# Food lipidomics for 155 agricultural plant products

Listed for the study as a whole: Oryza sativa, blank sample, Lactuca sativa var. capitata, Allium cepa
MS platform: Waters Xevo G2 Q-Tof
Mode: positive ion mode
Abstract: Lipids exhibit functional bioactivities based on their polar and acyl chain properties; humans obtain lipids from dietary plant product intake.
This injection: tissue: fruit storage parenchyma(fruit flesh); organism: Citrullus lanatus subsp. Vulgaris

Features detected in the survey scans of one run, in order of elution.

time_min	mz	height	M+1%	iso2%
6.62	882.663	3.9e2	-	-
6.62	1001.822	3.5e2	-	-
6.62	640.524	7.1e2	-	-
6.62	582.474	6.0e2	-	-
6.62	848.713	5.2e2	-	-
6.62	183.144	5.1e2	-	-
6.62	788.612	4.8e2	-	-
6.62	1006.796	3.3e2	-	-
6.62	1076.858	3.2e2	-	-
6.62	868.676	3.1e2	-	-
6.63	873.721	8.1e2	-	-
6.63	128.103	7.3e2	-	-
6.63	450.355	6.4e2	-	-
6.63	554.439	5.9e2	-	-
6.63	429.328	4.0e2	-	-
6.63	913.710	3.8e2	-	-
6.63	912.692	1.0e3	-	-
6.63	156.140	4.5e2	-	-
6.63	874.641	3.8e2	-	-
6.64	874.736	1.0e3	-	-
6.64	427.375	5.6e2	-	-
6.64	848.730	5.4e2	-	-
6.64	849.713	3.4e2	-	-
6.64	535.439	2.9e2	-	-
6.64	114.092	4.5e2	-	-
6.64	888.768	4.0e2	80	-
6.64	904.750	3.5e2	-	-
6.65	888.752	5.6e2	-	-
6.65	397.381	5.6e2	-	-
6.65	429.320	5.1e2	-	-
6.65	881.666	3.6e2	77	-
6.65	870.701	3.1e2	-	-
6.65	1002.824	3.0e2	-	-
6.65	183.151	6.4e2	-	-
6.65	301.210	4.1e2	-	-
6.65	916.772	3.6e2	-	-
6.66	1463.990	5.5e2	-	-
6.66	142.125	4.7e2	-	-
6.66	427.384	4.1e2	-	-
6.66	580.483	4.0e2	-	-
